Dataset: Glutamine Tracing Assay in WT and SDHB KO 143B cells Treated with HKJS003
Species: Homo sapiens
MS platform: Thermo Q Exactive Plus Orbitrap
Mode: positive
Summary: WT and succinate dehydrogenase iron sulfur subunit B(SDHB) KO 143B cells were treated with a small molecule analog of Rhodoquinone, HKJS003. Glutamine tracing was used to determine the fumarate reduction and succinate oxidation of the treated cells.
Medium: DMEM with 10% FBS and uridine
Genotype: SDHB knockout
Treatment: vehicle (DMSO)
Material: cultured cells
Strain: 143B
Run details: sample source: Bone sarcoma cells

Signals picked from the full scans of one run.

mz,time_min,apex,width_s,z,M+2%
74.097,0.10,6.1e6,6,-,-
74.097,0.17,6.0e6,28,-,-
104.107,0.20,7.8e5,13,-,-
114.067,0.58,6.0e5,19,-,-
136.062,0.66,4.7e5,25,-,-
74.097,0.76,5.8e6,23,-,-
104.107,0.76,1.8e6,6,1,-
90.092,0.76,5.3e5,38,-,-
136.062,0.80,4.9e5,9,-,-
136.062,0.90,4.7e5,6,-,-
114.067,0.97,6.0e5,32,-,-
136.062,1.10,4.8e5,15,-,-
74.097,1.19,5.8e6,6,-,-
157.170,1.24,2.2e6,54,-,-
114.067,1.24,5.7e5,7,-,-
104.107,1.34,6.4e5,9,-,-
114.067,1.34,6.2e5,19,-,-
74.097,1.36,5.7e6,10,-,-
104.107,1.49,4.7e5,22,-,-
136.062,1.51,5.0e5,22,-,-
74.097,1.70,5.4e6,13,-,-
88.076,1.70,3.0e6,45,-,-
74.097,1.80,5.0e6,6,-,-
114.067,1.80,6.2e5,17,-,-
88.076,1.83,2.8e6,32,-,-
339.290,1.87,1.7e6,7,1,4
838.560,1.87,5.4e5,7,1,-
385.274,1.87,5.0e5,9,1,-
904.591,1.92,5.2e5,9,1,-
627.535,1.92,5.1e5,9,1,24
663.454,1.95,1.1e6,10,1,11
680.481,1.95,7.7e5,10,1,9
766.538,1.95,6.4e5,9,1,-
724.528,1.95,5.6e5,10,1,19
708.512,1.95,5.2e5,10,1,16
748.527,1.95,4.9e5,7,1,-
768.553,1.95,4.7e5,12,1,-
87.399,1.97,6.2e5,7,-,-
190.050,1.97,5.5e5,9,-,-
279.159,1.97,5.4e5,12,1,-
391.284,2.00,9.5e6,9,1,-
149.023,2.00,3.2e6,9,1,-
436.342,2.00,2.6e6,10,1,5
808.585,2.02,4.6e6,14,1,-
782.569,2.02,3.7e6,14,1,-
806.569,2.02,2.5e6,14,1,-
832.585,2.02,2.3e6,13,1,-
794.605,2.02,1.7e6,16,1,-
834.600,2.02,1.7e6,14,1,-
792.590,2.02,1.3e6,14,1,-
780.554,2.02,1.2e6,11,1,-
836.615,2.02,7.8e5,16,1,30
830.569,2.02,6.0e5,11,1,-
786.601,2.04,2.0e7,20,1,20
732.554,2.04,1.8e7,16,1,21
758.570,2.04,1.5e7,16,1,-
784.585,2.04,5.9e6,16,1,-
744.590,2.04,3.2e6,20,1,-
810.600,2.04,2.7e6,17,1,-
768.590,2.04,2.6e6,16,1,-
730.539,2.04,2.4e6,13,1,-
772.621,2.04,2.2e6,26,1,-
746.570,2.04,1.9e6,17,1,16
770.605,2.04,1.6e6,19,1,-
376.259,2.04,1.6e6,9,1,4
756.554,2.04,1.4e6,13,1,-
87.400,2.04,1.0e6,16,-,-
81.395,2.04,8.9e5,14,-,-
744.554,2.04,8.1e5,16,1,-
766.574,2.04,8.0e5,14,1,-
716.559,2.04,7.8e5,16,1,-
84.285,2.04,7.5e5,14,-,-
820.621,2.04,5.2e5,17,1,-
742.575,2.04,4.9e5,16,1,-
690.543,2.04,4.7e5,13,1,-
760.585,2.07,2.5e7,22,1,19
718.575,2.07,5.6e6,19,1,-
393.286,2.07,2.9e6,10,1,3
704.523,2.07,2.4e6,13,1,-
772.585,2.07,1.6e6,17,1,-
84.509,2.07,1.2e6,20,-,-
796.620,2.07,1.1e6,22,1,24
678.507,2.07,6.6e5,13,1,26
536.166,2.07,5.5e5,23,1,31
706.539,2.09,2.3e6,16,1,22
814.632,2.09,8.1e5,26,1,21
692.559,2.09,7.8e5,19,1,20
84.621,2.09,5.3e5,19,1,-
431.095,2.11,1.1e6,10,1,-
184.074,2.11,6.8e5,26,-,-
774.599,2.11,6.6e5,24,-,-
610.185,2.11,4.7e5,33,-,-
746.606,2.14,7.4e6,24,1,14
720.586,2.14,1.0e6,26,1,16
703.575,2.16,4.1e6,23,1,18
701.560,2.16,1.1e6,13,1,-
675.544,2.16,6.2e5,16,1,14
331.205,2.19,7.4e5,9,1,-
524.372,2.23,2.3e6,12,1,11
774.636,2.23,1.2e6,30,1,16
